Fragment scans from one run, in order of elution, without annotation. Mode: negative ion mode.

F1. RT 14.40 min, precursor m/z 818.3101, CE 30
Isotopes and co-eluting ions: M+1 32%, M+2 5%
59.014;100 97.030;4 255.233;7 281.249;16 312.291;4
744.553;5

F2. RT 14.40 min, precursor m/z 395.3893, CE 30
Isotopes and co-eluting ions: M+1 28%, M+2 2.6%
395.284;1 395.390;100

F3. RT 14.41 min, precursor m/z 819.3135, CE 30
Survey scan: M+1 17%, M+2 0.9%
59.014;100 60.017;8 255.233;6 281.248;14 282.252;10
313.293;5 745.559;7

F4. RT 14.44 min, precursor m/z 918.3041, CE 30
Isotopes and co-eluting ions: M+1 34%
66.990;8 94.088;7 97.027;45 97.034;24 204.113;18
312.291;100 468.881;8

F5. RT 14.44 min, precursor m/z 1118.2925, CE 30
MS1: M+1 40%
97.026;23 97.033;44 138.111;12 201.142;15 312.291;100
383.956;12 467.768;13 484.487;13 576.743;12 665.735;14

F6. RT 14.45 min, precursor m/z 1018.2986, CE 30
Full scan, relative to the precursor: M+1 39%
74.051;10 97.030;74 121.030;22 201.947;18 225.195;11
312.292;100 364.989;14 446.330;11 982.041;13

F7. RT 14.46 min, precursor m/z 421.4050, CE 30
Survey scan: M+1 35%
66.025;1 80.965;1 97.030;1 421.405;100

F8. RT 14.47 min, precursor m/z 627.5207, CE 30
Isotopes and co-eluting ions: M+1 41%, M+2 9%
59.014;100 61.988;10

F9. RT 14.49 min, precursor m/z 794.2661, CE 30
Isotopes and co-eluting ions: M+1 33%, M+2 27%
97.026;15 124.855;13 125.857;14 206.869;13 277.066;14
281.248;28 283.265;50 303.233;36 331.264;100 492.061;16
554.105;15 560.187;14 610.259;13

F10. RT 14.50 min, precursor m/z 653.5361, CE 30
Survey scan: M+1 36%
59.014;100 337.330;4 593.572;14

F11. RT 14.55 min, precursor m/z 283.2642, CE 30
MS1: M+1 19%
97.031;1 283.264;100

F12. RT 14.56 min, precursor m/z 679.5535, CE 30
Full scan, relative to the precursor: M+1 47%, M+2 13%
59.014;100 365.360;4 619.587;10

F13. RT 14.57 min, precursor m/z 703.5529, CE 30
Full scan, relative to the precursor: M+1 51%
59.014;100 281.249;5 282.252;4

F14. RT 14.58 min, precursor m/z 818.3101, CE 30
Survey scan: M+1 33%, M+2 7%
59.014;100 255.233;6 281.249;14 312.291;5

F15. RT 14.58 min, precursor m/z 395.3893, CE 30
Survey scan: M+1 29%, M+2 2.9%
71.513;2 97.032;1 395.390;100

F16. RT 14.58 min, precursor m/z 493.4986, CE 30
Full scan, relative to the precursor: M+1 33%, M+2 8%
85.082;1 97.031;2 266.069;1 386.840;1 392.187;1
482.105;1 493.499;100

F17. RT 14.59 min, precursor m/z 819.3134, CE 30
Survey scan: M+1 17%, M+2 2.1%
59.014;100 60.017;6 97.029;5 255.233;6 281.249;14
282.253;10 745.561;7

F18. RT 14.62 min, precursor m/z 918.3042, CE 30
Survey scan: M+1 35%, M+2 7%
97.031;9 101.041;5 141.017;8 199.793;7 230.101;7
294.000;7 312.291;100 417.480;7 470.185;7 485.558;8
540.088;7 824.182;8

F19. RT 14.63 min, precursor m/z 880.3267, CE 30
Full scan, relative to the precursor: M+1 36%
121.030;100 255.233;12 281.248;5 806.639;4

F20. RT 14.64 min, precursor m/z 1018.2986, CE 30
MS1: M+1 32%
97.000;34 97.027;71 97.034;52 121.029;68 273.775;30
312.291;100 823.666;34

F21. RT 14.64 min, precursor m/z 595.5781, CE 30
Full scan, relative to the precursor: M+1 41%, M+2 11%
59.014;100

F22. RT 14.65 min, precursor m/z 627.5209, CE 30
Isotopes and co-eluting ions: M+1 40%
50.003;13 50.995;14 59.014;94 61.988;15 97.028;100
97.035;25 203.192;31 203.210;23 339.164;18

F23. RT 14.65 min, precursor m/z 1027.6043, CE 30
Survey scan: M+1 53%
221.005;4 284.260;96 312.291;100

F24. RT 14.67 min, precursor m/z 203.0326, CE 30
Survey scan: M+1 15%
121.030;100

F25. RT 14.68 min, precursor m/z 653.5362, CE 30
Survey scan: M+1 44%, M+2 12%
59.014;100 97.032;5

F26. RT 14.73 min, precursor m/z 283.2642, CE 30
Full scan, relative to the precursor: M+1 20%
97.027;1 283.264;100

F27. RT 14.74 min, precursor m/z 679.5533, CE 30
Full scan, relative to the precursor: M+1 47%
59.014;100

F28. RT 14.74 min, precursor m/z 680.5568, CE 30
59.014;100 237.223;9 263.237;6 321.317;9 338.343;6
339.327;5 364.358;33 380.353;5 392.390;5 620.599;56

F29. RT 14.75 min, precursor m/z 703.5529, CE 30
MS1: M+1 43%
59.014;100 97.028;4

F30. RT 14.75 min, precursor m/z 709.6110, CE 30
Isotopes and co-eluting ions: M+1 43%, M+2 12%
61.988;100

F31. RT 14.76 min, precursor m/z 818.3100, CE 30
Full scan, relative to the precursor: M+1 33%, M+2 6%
59.014;100 255.233;7 281.248;19 312.291;5 744.557;6

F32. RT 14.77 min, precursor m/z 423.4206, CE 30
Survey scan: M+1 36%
72.785;1 97.029;1 423.421;100

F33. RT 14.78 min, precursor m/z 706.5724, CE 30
59.014;100 235.207;10 237.223;9 261.223;7 263.239;6
347.332;8 349.348;8 364.359;7 365.341;5 366.375;6
367.359;4 390.374;35 392.390;28 406.370;4 598.591;4
614.586;5 616.605;6 646.614;94

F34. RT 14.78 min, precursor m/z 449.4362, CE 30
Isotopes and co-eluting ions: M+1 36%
59.014;1 97.031;1 223.999;1 242.950;1 367.359;1
415.006;1 443.883;1 449.436;100

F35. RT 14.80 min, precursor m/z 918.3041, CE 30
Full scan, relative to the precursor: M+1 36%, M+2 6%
97.026;18 97.032;41 135.942;9 172.825;11 194.240;10
312.291;100 367.358;15 579.173;12

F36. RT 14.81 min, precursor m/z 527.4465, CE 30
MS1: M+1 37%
51.025;1 63.951;1 97.031;4 99.897;1 152.991;1
231.175;2 253.937;1 257.154;4 275.165;3 298.122;1
527.447;100

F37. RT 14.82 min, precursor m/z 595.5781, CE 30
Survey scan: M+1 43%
59.014;100

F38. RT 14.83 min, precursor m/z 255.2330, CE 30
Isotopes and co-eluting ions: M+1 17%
255.178;1 255.233;100

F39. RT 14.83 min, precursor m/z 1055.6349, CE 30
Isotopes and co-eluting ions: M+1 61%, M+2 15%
312.291;100

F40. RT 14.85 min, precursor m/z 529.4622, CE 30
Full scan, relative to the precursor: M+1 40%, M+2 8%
59.083;1 97.026;3 97.033;4 175.880;1 267.269;4
307.082;1 311.294;2 529.462;100

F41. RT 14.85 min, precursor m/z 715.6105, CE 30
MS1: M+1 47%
59.014;100 97.027;7 97.034;4

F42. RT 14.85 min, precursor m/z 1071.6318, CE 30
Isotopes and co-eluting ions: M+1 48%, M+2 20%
134.988;6 312.291;100

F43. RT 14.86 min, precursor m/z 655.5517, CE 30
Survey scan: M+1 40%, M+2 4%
59.014;100

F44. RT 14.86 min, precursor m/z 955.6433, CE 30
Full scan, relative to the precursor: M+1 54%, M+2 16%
141.017;5 312.291;100

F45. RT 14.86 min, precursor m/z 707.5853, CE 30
59.014;100 390.375;6 391.377;8 392.391;8 393.393;13
617.610;5 647.618;51

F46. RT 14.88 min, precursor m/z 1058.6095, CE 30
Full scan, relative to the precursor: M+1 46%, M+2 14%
97.028;11 116.877;10 312.291;72 313.295;100 314.297;58
334.356;10

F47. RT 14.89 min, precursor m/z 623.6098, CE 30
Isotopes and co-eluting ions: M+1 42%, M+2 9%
59.014;100

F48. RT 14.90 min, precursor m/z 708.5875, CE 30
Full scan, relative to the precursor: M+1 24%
59.014;100 60.017;6 61.988;6 97.028;5 392.386;6
394.396;4 648.624;26

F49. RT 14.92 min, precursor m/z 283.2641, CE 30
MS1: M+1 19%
97.033;1 283.264;100

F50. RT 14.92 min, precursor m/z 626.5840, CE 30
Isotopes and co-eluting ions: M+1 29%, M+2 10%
59.014;32 60.017;5 61.988;100

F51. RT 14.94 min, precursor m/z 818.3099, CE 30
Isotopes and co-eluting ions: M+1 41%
59.014;100 97.031;4 255.233;7 281.249;16 312.291;4
744.551;5

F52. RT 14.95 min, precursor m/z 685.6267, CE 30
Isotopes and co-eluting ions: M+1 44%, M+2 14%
59.014;7 61.988;6 121.030;100

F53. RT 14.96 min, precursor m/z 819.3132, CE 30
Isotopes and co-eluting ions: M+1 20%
59.014;100 60.017;8 97.028;11 97.034;6 201.890;5
255.233;41 281.250;21 282.253;10 745.556;6

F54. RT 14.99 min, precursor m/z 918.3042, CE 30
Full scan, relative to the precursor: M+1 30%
79.880;20 97.032;100 112.093;19 153.937;20 312.291;92
500.988;17 555.726;18 628.993;20 650.594;20

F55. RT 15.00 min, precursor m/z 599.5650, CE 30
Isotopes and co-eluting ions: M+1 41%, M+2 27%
50.009;29 70.936;31 97.033;100 253.823;34 258.184;34
261.900;35 316.768;32 345.244;37 386.258;33

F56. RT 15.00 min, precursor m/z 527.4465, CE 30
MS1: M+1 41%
97.025;4 97.032;22 206.763;6 206.781;4 230.195;3
257.153;3 275.164;3 338.300;2 350.432;2 466.373;3
527.446;100

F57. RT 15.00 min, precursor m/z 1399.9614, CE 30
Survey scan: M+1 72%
152.996;53 227.202;4 253.217;100 255.233;4 279.233;9
281.249;71 389.210;22 407.220;9 417.241;9 671.465;41
699.496;4 807.460;5 1399.962;88

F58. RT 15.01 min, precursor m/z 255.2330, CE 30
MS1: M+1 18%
97.032;1 255.233;100

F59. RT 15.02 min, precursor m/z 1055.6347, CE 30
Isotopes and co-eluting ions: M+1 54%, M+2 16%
312.291;100

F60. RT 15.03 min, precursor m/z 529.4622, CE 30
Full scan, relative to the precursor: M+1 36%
97.031;20 188.214;2 203.765;5 267.271;4 460.813;3
465.349;2 529.462;100

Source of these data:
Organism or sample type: Mus musculus
Instrument: Thermo Q Exactive Plus Orbitrap
Study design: Mouse N2A cells lacking Piezo1 were transfected with an empty tdTomato vector (mock), TMEM120A or TMEM120B. Lipid profiles were compared to test whether TMEM120A changes cellular lipid content, which could explain its inhibition of PIEZO2 channels.
Strain: N2A Piezo1 knockout cell line
Material: Neuro2A cells
Method: negative ionization, reversed phase lipidomics
Time: 48 hours after transfection
Sample: chromatography: Reversed phase; Agilent InfinityLab Poroshell 120 EC-C18 (100 x 3mm,2.7um)
Project: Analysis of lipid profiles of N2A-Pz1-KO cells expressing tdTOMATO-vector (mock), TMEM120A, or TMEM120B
